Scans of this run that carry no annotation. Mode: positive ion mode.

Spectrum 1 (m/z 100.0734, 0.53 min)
98.9823 15
99.0043 8
99.0317 7
99.0430 13
100.0432 5
100.0750 100

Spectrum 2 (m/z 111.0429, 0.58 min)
83.0427 10
87.0031 28
98.0004 10
111.0431 100

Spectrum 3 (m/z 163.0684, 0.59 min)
81.0693 4
85.0839 4
101.0933 7
105.0315 100
106.0314 4
115.0759 7
116.0354 4
127.0690 12
129.1172 3
131.0712 7
143.0635 15
145.0850 11
146.0556 4
153.0213 8

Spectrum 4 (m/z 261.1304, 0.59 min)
83.0590 8
103.0089 11
105.0320 13
109.1038 10
114.0397 9
121.0998 7
123.0569 9
139.0363 7
140.9861 8
151.0744 9
175.0624 7
179.0084 10
181.0396 9
198.0662 11
207.0072 13
209.0667 29
215.0545 11
219.0641 13
236.1534 8
238.9850 8
242.1422 11
261.1287 100

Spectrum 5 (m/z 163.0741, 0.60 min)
77.0360 5
83.0485 6
97.0063 5
99.0468 5
105.0328 56
106.0386 4
109.0577 7
127.0740 5
131.9717 5
133.0379 6
141.0535 6
151.0528 7
157.0181 6
163.0735 100

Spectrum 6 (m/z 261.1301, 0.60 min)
105.0308 8
118.0763 5
127.0704 5
141.0040 7
155.0540 6
166.0516 5
169.1433 6
171.1106 5
180.9712 6
189.0576 7
197.1324 7
209.1457 5
219.0468 14
224.1000 5
226.9990 8
229.0704 6
237.0642 9
238.0299 5
242.1544 6
244.1404 6
254.0306 6
261.1303 100

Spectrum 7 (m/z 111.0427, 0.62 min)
77.9985 13
83.0444 9
87.0053 31
87.0353 7
87.0488 5
88.9511 6
96.0101 9
99.0092 6
111.0425 100

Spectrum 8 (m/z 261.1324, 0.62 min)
88.0757 5
111.0787 5
121.0285 7
129.0686 7
135.0477 8
167.0760 6
186.9976 7
187.0803 6
189.0442 6
192.0777 7
209.0698 5
211.0383 6
213.9684 5
214.2136 5
219.0592 19
227.0252 6
237.0633 6
243.0658 7
244.1200 7
245.0393 7
250.1286 7
261.1302 100

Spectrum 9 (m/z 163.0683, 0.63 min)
105.0331 100
106.0385 20
113.9626 12
117.9745 18
127.0782 18
137.0082 17
139.0325 17
142.0349 17
143.9595 14
145.0869 25

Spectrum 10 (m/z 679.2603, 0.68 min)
160.9383 6
199.0606 4
280.0312 5
284.8684 3
310.9084 3
337.0551 4
337.1031 89
338.1112 6
339.1128 4
361.3919 4
364.7939 3
365.0167 3
365.1374 100
366.1403 19
367.1371 4
369.1045 4
376.0061 4
438.0561 4
491.4983 3
500.0485 4
548.0316 4
629.1924 4

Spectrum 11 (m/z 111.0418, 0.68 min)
84.9589 3
86.9991 12
87.0982 5
93.0179 5
96.0061 6
97.0084 14
105.0058 5
111.0431 100

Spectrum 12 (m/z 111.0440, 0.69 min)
82.9949 6
83.0464 6
87.0035 17
93.0183 8
93.9993 7
96.0102 21
97.0274 7
111.0420 100

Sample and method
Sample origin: Homo sapiens
Instrument: maXis
Material: feces
Dataset: Danone fermentation study
Tags: fecal, fermentation, fermented foods
